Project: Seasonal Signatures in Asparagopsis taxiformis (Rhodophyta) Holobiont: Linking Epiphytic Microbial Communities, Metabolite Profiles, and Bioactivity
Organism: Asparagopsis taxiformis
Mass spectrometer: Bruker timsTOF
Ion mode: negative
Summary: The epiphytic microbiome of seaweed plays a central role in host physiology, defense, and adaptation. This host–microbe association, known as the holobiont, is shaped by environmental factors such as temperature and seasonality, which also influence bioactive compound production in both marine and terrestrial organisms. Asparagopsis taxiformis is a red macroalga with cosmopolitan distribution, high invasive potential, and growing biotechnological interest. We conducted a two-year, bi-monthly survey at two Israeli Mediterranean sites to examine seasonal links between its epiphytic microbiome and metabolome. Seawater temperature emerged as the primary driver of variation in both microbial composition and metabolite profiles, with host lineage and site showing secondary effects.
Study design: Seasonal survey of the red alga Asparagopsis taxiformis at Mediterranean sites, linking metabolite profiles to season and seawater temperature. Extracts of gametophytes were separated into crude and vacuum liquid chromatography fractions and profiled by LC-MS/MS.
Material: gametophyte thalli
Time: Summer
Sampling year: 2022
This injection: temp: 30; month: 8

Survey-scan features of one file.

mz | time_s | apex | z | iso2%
127.173 | 633 | 1.7e3 | - | -
127.338 | 633 | 1.6e3 | - | -
127.040 | 633 | 1.6e3 | - | -
127.110 | 633 | 1.6e3 | - | -
127.014 | 633 | 1.6e3 | - | -
127.353 | 633 | 1.5e3 | - | -
127.382 | 633 | 1.5e3 | - | -
127.477 | 633 | 1.5e3 | - | -
119.926 | 633 | 1.4e3 | - | -
164.879 | 635 | 2.6e3 | - | -
158.939 | 635 | 2.1e3 | - | -
866.811 | 635 | 1.6e3 | - | -
942.826 | 637 | 1.9e3 | - | -
498.298 | 637 | 1.8e3 | - | -
679.278 | 637 | 1.8e3 | - | -
908.846 | 637 | 1.5e3 | - | -
127.481 | 637 | 1.3e3 | - | -
562.441 | 639 | 1.5e3 | - | -
869.859 | 641 | 3.5e3 | - | -
656.989 | 641 | 3.4e3 | - | -
760.621 | 641 | 2.4e3 | - | -
654.540 | 641 | 2.0e3 | - | -
236.106 | 641 | 1.2e3 | - | -
882.793 | 643 | 3.2e3 | - | -
922.800 | 643 | 3.2e3 | - | -
523.394 | 643 | 2.5e3 | - | -
920.804 | 643 | 2.4e3 | - | -
640.525 | 643 | 2.2e3 | - | -
595.453 | 643 | 2.1e3 | - | -
719.486 | 643 | 1.9e3 | - | -
591.432 | 643 | 1.9e3 | - | -
834.678 | 643 | 1.4e3 | - | -
555.310 | 643 | 1.4e3 | - | -
537.351 | 643 | 1.2e3 | - | -
963.446 | 644 | 3.2e3 | 1 | -
765.556 | 644 | 3.0e3 | 1 | -
977.461 | 644 | 2.6e3 | - | -
717.573 | 644 | 2.2e3 | - | -
718.574 | 644 | 2.1e3 | - | -
718.612 | 644 | 1.9e3 | - | -
705.475 | 644 | 1.6e3 | - | -
549.423 | 644 | 1.5e3 | - | -
638.288 | 646 | 3.6e3 | - | -
718.797 | 646 | 1.4e3 | - | -
979.464 | 646 | 1.2e3 | - | -
804.583 | 648 | 2.8e3 | - | -
794.546 | 650 | 3.5e3 | 1 | -
1012.560 | 650 | 2.0e3 | - | -
705.031 | 650 | 1.5e3 | - | -
665.537 | 652 | 2.4e3 | - | -
828.885 | 652 | 2.1e3 | - | -
830.883 | 652 | 2.1e3 | - | -
992.817 | 652 | 2.0e3 | - | -
671.297 | 652 | 1.6e3 | - | -
956.842 | 653 | 2.4e3 | - | -
732.331 | 653 | 2.3e3 | - | -
994.815 | 655 | 2.2e3 | - | -
746.347 | 655 | 1.9e3 | - | -
707.489 | 655 | 1.8e3 | - | -
523.276 | 657 | 3.5e3 | - | -
838.894 | 657 | 3.4e3 | - | -
121.030 | 657 | 3.2e3 | - | -
311.118 | 657 | 3.0e3 | - | -
199.171 | 657 | 3.0e3 | - | -
103.004 | 657 | 2.8e3 | - | -
236.105 | 657 | 2.8e3 | - | -
721.503 | 657 | 2.8e3 | - | -
171.103 | 657 | 2.7e3 | - | -
517.282 | 657 | 2.6e3 | - | -
363.185 | 657 | 2.4e3 | - | -
171.139 | 657 | 2.3e3 | - | -
365.219 | 657 | 2.3e3 | - | -
527.448 | 657 | 2.3e3 | - | -
411.170 | 657 | 2.2e3 | - | -
100.004 | 657 | 2.1e3 | - | -
669.605 | 657 | 2.1e3 | - | -
629.491 | 657 | 2.1e3 | - | -
115.040 | 657 | 2.0e3 | - | -
170.845 | 657 | 1.9e3 | - | -
115.077 | 657 | 1.9e3 | - | -
115.921 | 657 | 1.9e3 | - | -
756.430 | 657 | 1.7e3 | - | -
1026.575 | 657 | 1.6e3 | - | -
282.252 | 657 | 1.5e3 | - | -
710.977 | 657 | 1.5e3 | - | -
325.185 | 657 | 1.3e3 | - | -
214.835 | 659 | 3.4e3 | - | -
731.437 | 659 | 3.2e3 | 1 | 54
253.094 | 659 | 3.1e3 | - | -
657.336 | 659 | 3.1e3 | 1 | -
343.268 | 659 | 3.0e3 | - | -
614.358 | 659 | 3.0e3 | - | -
174.077 | 659 | 2.9e3 | - | -
845.637 | 659 | 2.9e3 | 1 | -
585.361 | 659 | 2.8e3 | - | -
218.831 | 659 | 2.7e3 | - | -
194.906 | 659 | 2.5e3 | - | -
756.532 | 659 | 2.5e3 | - | -
757.527 | 659 | 2.5e3 | - | -
425.185 | 659 | 2.4e3 | - | -
